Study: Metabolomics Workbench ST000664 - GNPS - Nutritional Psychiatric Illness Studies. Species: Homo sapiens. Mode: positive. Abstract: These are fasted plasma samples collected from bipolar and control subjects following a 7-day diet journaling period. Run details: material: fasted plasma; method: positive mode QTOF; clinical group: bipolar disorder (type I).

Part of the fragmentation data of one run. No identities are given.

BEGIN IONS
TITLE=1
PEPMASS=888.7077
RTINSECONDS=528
253.088 100
888.718 30
195.035 25
830.704 18
694.684 17
853.714 7
59.063 6
397.293 3
829.576 2
END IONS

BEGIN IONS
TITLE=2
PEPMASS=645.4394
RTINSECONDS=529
645.439 100
610.572 42
343.311 20
342.307 19
344.311 8
341.304 6
609.560 6
608.563 2
253.086 2
589.391 2
END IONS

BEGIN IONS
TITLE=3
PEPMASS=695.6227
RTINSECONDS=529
580.536 100
59.063 15
619.615 3
677.644 3
END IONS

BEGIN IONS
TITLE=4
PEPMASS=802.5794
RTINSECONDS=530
427.249 100
359.313 67
341.303 53
184.073 25
483.387 20
802.576 14
785.553 14
267.268 10
767.557 4
185.076 4
END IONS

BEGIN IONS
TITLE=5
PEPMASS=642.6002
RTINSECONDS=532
607.558 100
341.302 83
642.596 11
625.570 9
609.176 8
267.268 8
285.278 5
608.597 5
605.616 5
609.551 4
END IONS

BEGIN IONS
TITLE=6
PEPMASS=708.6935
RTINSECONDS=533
708.691 100
59.062 15
649.566 10
690.562 7
648.550 6
632.616 5
519.434 5
381.282 4
442.304 3
521.443 3
END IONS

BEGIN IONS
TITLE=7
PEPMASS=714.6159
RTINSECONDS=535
679.582 100
714.622 53
607.560 19
341.303 15
413.322 9
267.269 6
608.574 2
END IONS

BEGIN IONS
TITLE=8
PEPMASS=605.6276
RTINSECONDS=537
217.018 100
411.050 78
412.055 26
265.270 26
264.269 26
218.024 22
587.575 12
83.092 11
453.428 11
411.019 10
END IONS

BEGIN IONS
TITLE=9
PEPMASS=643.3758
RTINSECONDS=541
608.565 100
342.309 24
341.305 23
607.564 12
626.578 4
606.614 2
END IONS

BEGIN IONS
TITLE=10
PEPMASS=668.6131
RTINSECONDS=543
633.576 100
668.615 17
369.335 11
339.290 7
647.453 2
END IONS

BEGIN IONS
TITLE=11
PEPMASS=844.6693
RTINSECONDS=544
195.036 100
786.596 37
184.073 32
784.601 7
116.967 6
632.624 4
185.079 4
659.599 3
784.494 3
217.019 3
END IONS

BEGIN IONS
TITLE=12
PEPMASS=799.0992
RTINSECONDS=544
411.046 100
217.018 56
605.071 33
799.103 16
587.062 5
393.036 3
END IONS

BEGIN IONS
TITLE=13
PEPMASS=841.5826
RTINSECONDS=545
841.579 100
647.554 94
217.018 52
184.072 4
783.566 3
END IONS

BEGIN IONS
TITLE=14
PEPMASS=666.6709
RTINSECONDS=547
648.652 100
279.288 13
278.283 10
630.641 9
369.350 6
280.290 5
265.271 4
264.268 4
266.279 3
297.299 2
END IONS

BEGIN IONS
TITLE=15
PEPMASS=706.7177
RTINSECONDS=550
706.711 100
369.350 64
647.552 60
671.579 39
385.342 23
367.335 15
648.564 14
689.589 13
59.063 12
407.352 9
END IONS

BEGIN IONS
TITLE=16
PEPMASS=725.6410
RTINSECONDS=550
725.634 100
59.063 14
100.113 7
542.497 3
666.473 3
652.653 3
646.655 2
707.628 2
665.537 1
664.511 1
END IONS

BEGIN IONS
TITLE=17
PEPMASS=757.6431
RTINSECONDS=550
757.634 100
184.073 11
607.566 9
672.610 7
722.617 7
59.063 5
716.482 4
672.641 4
642.607 4
647.560 3
END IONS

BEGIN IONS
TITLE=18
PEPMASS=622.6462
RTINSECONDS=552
622.645 100
604.636 24
268.300 18
354.372 7
371.049 2
286.311 2
282.315 1
340.361 1
620.614 1
539.263 1
END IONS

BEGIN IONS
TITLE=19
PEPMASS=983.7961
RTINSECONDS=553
429.372 100
983.801 84
445.367 55
503.420 9
430.379 4
446.376 3
403.356 2
789.609 2
END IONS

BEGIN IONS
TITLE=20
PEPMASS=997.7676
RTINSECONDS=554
997.773 100
429.373 51
445.365 22
430.380 9
488.427 4
504.424 2
59.063 2
446.375 2
503.415 1
307.298 1
END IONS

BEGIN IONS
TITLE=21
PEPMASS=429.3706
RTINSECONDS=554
429.372 100
165.091 16
371.055 12
195.036 4
205.122 4
163.114 4
177.092 3
191.107 3
303.238 2
383.339 2
END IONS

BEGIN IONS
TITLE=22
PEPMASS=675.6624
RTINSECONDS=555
640.623 100
360.351 43
675.655 9
658.634 3
END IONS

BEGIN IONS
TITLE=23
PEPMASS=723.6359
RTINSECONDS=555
723.632 100
59.063 14
663.516 7
323.226 6
706.500 4
705.701 4
688.636 4
663.534 4
608.565 3
379.257 2
END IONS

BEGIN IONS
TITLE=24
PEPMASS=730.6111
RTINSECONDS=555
369.350 100
648.557 45
695.571 17
367.343 11
730.618 11
327.239 6
368.175 5
161.132 4
695.555 4
723.476 4
END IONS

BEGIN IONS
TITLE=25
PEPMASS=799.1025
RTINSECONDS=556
411.045 100
217.018 60
605.072 30
799.102 15
393.032 4
587.058 3
END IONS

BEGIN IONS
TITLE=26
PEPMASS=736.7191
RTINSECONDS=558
439.375 100
437.360 91
736.713 91
463.377 73
575.496 61
547.470 58
491.405 50
701.567 38
519.441 36
465.390 32
END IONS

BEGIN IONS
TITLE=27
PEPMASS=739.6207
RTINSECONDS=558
739.630 100
680.616 55
681.627 13
59.063 4
577.507 2
440.370 2
680.578 2
550.492 2
442.393 2
59.081 1
END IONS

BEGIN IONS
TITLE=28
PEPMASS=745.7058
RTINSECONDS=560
745.702 100
88.077 25
710.609 8
184.076 7
604.546 2
59.064 2
676.596 2
397.339 1
185.074 1
70.071 1
END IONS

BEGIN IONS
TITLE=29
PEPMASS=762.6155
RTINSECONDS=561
680.618 100
465.393 22
463.378 10
601.518 10
491.408 9
545.451 8
184.074 8
573.485 8
702.606 6
519.435 5
END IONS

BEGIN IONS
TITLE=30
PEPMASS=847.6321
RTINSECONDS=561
195.036 100
847.632 49
680.617 8
116.969 4
789.622 2
END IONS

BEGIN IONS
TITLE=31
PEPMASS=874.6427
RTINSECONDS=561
680.615 100
874.645 94
217.018 51
577.508 2
575.502 2
601.495 2
195.036 2
END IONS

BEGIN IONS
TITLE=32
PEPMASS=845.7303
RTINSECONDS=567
429.370 100
787.602 8
487.423 6
195.037 3
184.073 2
END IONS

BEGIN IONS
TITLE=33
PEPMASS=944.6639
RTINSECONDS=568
569.330 100
944.677 78
359.315 38
483.384 22
341.303 22
553.299 19
927.634 15
471.225 10
625.463 9
909.622 8
END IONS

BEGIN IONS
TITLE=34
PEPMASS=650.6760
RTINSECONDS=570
650.675 100
632.665 34
282.315 15
368.388 5
296.330 5
300.326 4
624.633 3
264.266 3
268.300 2
354.372 2
END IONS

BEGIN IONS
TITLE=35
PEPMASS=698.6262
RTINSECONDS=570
341.304 100
698.624 84
681.598 12
607.563 8
59.063 4
397.332 2
END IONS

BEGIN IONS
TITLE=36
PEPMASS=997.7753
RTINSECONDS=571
997.772 100
445.366 93
429.372 48
446.379 25
503.416 19
430.370 9
167.070 7
427.356 7
307.296 6
403.356 5
END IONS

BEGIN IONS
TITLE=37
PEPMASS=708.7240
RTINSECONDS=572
708.733 100
411.365 11
59.062 10
369.354 8
593.511 5
673.587 5
650.708 5
673.650 4
442.318 3
593.544 2
END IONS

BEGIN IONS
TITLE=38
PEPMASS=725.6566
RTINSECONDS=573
725.662 100
666.493 11
59.063 10
707.727 5
708.560 4
708.475 2
667.645 2
645.488 2
542.512 2
195.035 2
END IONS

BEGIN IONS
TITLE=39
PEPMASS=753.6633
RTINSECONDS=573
753.673 100
59.063 14
694.496 5
700.491 2
692.872 1
570.520 1
680.635 1
393.286 1
392.281 1
203.173 1
END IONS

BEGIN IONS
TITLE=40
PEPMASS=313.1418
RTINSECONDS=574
91.056 100
149.024 94
205.087 35
296.191 15
313.141 13
59.062 8
161.095 4
121.029 4
239.094 3
234.901 3
END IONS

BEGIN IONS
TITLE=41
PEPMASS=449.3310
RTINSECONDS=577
59.063 100
195.039 17
255.093 14
197.039 11
116.973 9
255.012 6
253.094 4
242.201 4
388.963 4
59.993 3
END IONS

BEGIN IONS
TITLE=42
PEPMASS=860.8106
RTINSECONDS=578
860.807 100
601.516 47
573.483 15
545.449 5
599.496 5
195.036 5
184.074 5
549.478 5
59.062 5
543.436 5
END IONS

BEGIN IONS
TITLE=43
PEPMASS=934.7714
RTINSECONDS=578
623.498 100
917.711 26
625.514 19
589.481 6
613.492 5
599.486 5
339.290 5
615.493 4
621.482 4
59.063 3
END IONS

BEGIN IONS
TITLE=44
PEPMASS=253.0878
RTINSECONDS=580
195.036 100
116.968 63
59.063 35
253.089 11
134.979 5
114.953 3
152.989 2
END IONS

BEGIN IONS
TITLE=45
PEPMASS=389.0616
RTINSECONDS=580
195.036 100
116.968 27
371.053 19
389.063 7
134.978 5
329.008 3
END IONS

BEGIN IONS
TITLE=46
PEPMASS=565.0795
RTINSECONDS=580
371.052 100
195.036 25
329.006 14
565.083 10
310.996 5
268.949 3
353.046 3
116.968 3
END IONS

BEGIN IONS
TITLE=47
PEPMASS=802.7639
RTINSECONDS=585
784.745 100
520.506 64
184.074 45
264.267 36
546.521 27
601.513 21
518.487 21
502.491 19
529.420 17
717.623 17
END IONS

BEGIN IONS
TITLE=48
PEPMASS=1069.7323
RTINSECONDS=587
1069.731 100
195.036 87
116.968 5
948.696 2
899.685 2
END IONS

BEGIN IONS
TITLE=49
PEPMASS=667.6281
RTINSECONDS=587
667.624 100
59.064 26
650.545 9
370.352 8
369.355 7
650.595 4
367.339 3
411.352 1
365.315 1
END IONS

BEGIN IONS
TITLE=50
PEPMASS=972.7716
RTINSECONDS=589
972.777 100
597.434 65
625.461 47
947.690 17
285.171 8
947.718 7
122.083 7
907.646 6
644.469 5
890.671 5
END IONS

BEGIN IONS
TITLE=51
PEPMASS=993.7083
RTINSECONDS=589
648.502 100
647.499 50
976.742 13
195.037 11
696.501 11
695.498 3
337.273 3
311.235 3
386.275 2
646.490 2
END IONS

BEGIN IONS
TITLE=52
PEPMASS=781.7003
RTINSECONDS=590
781.693 100
59.063 10
184.073 8
722.474 8
598.486 8
493.422 6
576.505 6
580.517 5
467.407 5
746.616 4
END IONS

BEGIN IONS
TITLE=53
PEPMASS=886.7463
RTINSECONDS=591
886.741 100
575.499 97
577.514 55
869.713 27
613.478 5
599.498 3
851.709 2
573.484 2
313.270 2
END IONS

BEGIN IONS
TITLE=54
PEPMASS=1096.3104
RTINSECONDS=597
1096.315 100
195.036 28
902.707 9
901.702 5
196.039 4
59.063 4
1060.910 3
116.968 3
184.078 2
902.732 2
END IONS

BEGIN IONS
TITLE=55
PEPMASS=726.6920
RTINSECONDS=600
691.655 100
425.397 13
726.694 12
341.303 11
709.669 2
END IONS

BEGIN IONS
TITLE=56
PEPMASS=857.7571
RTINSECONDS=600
600.504 100
840.710 97
562.486 88
560.471 77
598.488 68
602.519 65
559.470 44
599.500 43
561.486 40
601.515 30
END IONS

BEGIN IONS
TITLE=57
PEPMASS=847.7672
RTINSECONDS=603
550.482 100
830.713 100
549.475 99
602.510 81
548.468 78
601.504 77
551.490 57
574.480 46
547.462 43
576.493 41
END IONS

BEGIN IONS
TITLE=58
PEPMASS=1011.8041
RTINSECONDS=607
1011.803 100
926.720 13
951.689 12
59.064 4
952.693 3
195.037 1
599.498 1
597.496 1
END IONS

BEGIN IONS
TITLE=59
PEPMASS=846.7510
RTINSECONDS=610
549.482 100
547.467 94
601.513 93
575.497 84
573.482 71
846.746 66
829.721 41
603.528 15
263.237 10
811.711 7
END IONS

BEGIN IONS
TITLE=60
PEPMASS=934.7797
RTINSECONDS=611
934.775 100
852.702 14
589.514 13
601.514 10
917.750 9
637.512 7
635.497 5
647.501 4
587.499 3
916.834 2
END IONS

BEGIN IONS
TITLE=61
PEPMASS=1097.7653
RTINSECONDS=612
1097.760 100
195.035 82
903.721 39
902.714 8
851.709 7
116.968 4
902.758 2
END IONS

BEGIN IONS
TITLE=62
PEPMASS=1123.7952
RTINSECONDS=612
195.036 100
929.738 23
929.770 11
928.744 10
877.711 5
116.968 5
1065.912 4
1088.848 2
END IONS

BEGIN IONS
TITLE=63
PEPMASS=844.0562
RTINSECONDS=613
825.674 100
599.507 93
547.463 91
577.518 82
573.479 75
571.461 67
545.444 61
544.532 44
826.794 38
786.594 37
END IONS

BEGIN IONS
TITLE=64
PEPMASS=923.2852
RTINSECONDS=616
603.529 100
601.514 83
575.499 63
623.498 61
625.514 59
906.755 53
604.533 49
905.749 48
649.513 42
602.518 41
END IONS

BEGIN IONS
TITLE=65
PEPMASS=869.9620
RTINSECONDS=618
572.574 100
595.492 72
573.497 50
597.478 48
852.717 38
574.515 35
551.503 35
549.486 29
575.490 28
570.562 26
END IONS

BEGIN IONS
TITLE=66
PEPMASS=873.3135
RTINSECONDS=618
575.498 100
599.498 89
576.501 57
573.483 56
600.503 55
577.514 45
856.738 39
574.487 35
601.514 30
578.518 30
END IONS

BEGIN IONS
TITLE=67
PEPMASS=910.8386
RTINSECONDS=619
577.514 100
893.753 80
589.514 67
611.499 66
892.839 64
637.513 59
563.499 32
591.528 23
623.496 23
651.529 19
END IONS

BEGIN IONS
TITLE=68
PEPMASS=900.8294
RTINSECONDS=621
601.506 100
883.758 86
600.502 84
603.522 83
602.517 71
605.536 50
604.533 46
599.497 35
627.521 14
865.747 14
END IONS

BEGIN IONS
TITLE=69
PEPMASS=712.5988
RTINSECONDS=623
367.333 100
369.349 92
712.593 63
695.571 6
159.116 5
161.136 4
257.222 4
219.210 3
677.637 3
147.117 3
END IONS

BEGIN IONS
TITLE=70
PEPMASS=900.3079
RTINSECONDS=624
578.518 100
600.499 68
601.510 67
577.513 52
626.515 44
603.524 39
882.754 34
602.518 32
599.498 32
579.520 31
END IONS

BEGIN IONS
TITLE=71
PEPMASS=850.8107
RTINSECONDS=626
577.507 100
551.492 83
576.503 80
550.488 71
553.506 36
552.503 36
579.521 35
605.537 30
578.518 30
549.484 25
END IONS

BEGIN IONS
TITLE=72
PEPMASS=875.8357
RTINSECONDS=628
576.501 100
602.517 97
578.516 87
575.498 71
601.513 70
577.513 65
858.754 48
604.532 37
603.532 19
840.746 9
END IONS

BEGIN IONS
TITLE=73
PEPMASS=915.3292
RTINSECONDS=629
915.323 100
611.875 77
610.868 75
612.880 52
613.887 22
609.862 9
614.891 3
59.064 3
END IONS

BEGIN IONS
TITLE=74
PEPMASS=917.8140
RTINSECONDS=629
613.887 100
612.881 75
917.809 21
614.892 13
611.875 7
59.064 3
END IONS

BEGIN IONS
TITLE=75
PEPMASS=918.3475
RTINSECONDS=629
613.886 100
918.341 64
612.882 31
614.894 30
611.895 5
915.387 3
615.892 3
END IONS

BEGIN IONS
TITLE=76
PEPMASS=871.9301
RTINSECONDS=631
572.570 100
574.586 87
537.484 35
598.487 24
854.823 22
563.502 22
591.541 21
577.518 18
574.478 16
575.496 13
END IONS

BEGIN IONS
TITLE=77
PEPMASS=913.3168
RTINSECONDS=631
913.315 100
609.864 36
608.857 32
610.871 30
611.876 21
612.882 12
613.886 5
894.859 4
591.534 3
607.852 3
END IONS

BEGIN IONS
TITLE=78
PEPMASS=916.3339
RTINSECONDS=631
916.331 100
611.874 81
612.881 77
613.887 38
610.868 11
614.888 4
59.063 2
913.387 2
END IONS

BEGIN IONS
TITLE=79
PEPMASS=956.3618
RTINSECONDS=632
956.351 100
59.062 8
100.113 2
939.777 1
920.845 1
922.268 1
922.306 1
953.759 1
674.537 1
654.554 1
END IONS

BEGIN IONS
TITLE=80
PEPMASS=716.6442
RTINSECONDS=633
370.354 100
371.357 59
369.351 46
699.591 3
147.117 2
161.133 2
END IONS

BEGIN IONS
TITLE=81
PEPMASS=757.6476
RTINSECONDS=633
757.647 100
369.351 15
59.063 13
370.354 13
184.073 9
371.360 4
184.090 3
125.002 2
60.065 2
371.346 1
END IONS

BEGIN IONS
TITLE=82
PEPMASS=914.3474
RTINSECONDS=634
610.869 100
609.862 89
611.874 76
612.880 45
615.530 29
617.544 21
601.513 20
613.885 19
897.786 8
608.856 8
END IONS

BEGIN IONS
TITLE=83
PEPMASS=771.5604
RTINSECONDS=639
771.557 100
343.195 51
369.352 16
184.074 4
754.479 2
147.117 1
161.138 1
END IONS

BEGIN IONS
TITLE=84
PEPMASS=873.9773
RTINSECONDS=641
574.586 100
575.497 95
576.508 87
600.505 59
369.352 52
574.490 37
577.514 34
856.741 34
599.496 31
601.520 18
END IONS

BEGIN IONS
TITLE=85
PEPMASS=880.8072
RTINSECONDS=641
880.807 100
580.523 26
579.522 18
606.538 16
581.527 15
607.544 11
605.537 10
578.517 8
604.534 4
577.511 2
END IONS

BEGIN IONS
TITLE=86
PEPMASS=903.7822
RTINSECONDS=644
604.534 100
603.532 60
602.520 34
606.550 29
601.516 17
605.547 14
886.789 12
630.551 4
578.519 2
900.907 2
END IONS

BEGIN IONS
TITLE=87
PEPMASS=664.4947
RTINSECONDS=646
369.350 100
367.340 14
608.394 4
664.496 4
647.549 4
629.543 4
161.135 2
147.117 2
END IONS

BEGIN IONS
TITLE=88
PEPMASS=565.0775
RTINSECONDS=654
371.053 100
195.035 32
329.006 14
565.079 9
310.995 7
268.952 3
116.968 3
353.047 3
END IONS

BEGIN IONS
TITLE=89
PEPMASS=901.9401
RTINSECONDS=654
602.620 100
602.518 66
604.533 37
601.517 31
884.872 26
603.529 20
884.770 14
883.765 9
252.268 7
600.501 5
END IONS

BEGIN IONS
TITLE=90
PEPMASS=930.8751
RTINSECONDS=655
631.562 100
603.531 66
633.579 38
629.547 32
601.517 28
913.816 15
605.547 15
657.576 8
575.500 6
577.517 3
END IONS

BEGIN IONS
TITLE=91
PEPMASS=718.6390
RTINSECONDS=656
369.351 100
718.639 53
397.383 24
184.072 4
658.608 3
368.176 3
161.132 3
221.224 2
243.211 2
END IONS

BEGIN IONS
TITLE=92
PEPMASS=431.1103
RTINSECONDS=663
237.082 100
195.035 71
116.968 16
431.110 11
134.978 3
END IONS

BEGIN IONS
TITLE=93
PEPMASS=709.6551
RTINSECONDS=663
709.655 100
59.063 45
700.930 4
195.036 2
594.505 2
707.374 1
END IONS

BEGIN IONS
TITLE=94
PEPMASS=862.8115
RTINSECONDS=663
589.551 100
862.813 81
563.533 78
565.551 27
577.515 19
845.788 13
575.497 8
591.564 7
603.532 5
617.576 3
END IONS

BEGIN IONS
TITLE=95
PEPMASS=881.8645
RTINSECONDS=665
580.535 100
608.567 62
579.532 57
607.564 29
END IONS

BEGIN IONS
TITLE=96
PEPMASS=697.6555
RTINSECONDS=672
697.658 100
59.063 69
398.384 61
397.380 45
582.541 19
369.357 10
370.359 6
243.206 5
449.068 4
580.550 3
END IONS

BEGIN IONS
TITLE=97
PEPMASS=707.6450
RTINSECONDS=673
59.063 100
59.071 16
195.035 12
647.563 7
END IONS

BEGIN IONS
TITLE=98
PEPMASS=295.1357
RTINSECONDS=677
195.036 100
237.083 100
116.968 54
134.979 7
295.138 4
152.988 2
END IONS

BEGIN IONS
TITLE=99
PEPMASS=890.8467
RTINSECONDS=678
890.834 100
591.566 73
617.581 44
593.581 37
603.530 12
645.612 12
619.598 11
873.822 11
589.550 10
575.501 7
END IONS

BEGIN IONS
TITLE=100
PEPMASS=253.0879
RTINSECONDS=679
195.036 100
116.968 65
59.063 43
253.088 12
134.979 6
114.952 2
152.988 2
88.938 2
END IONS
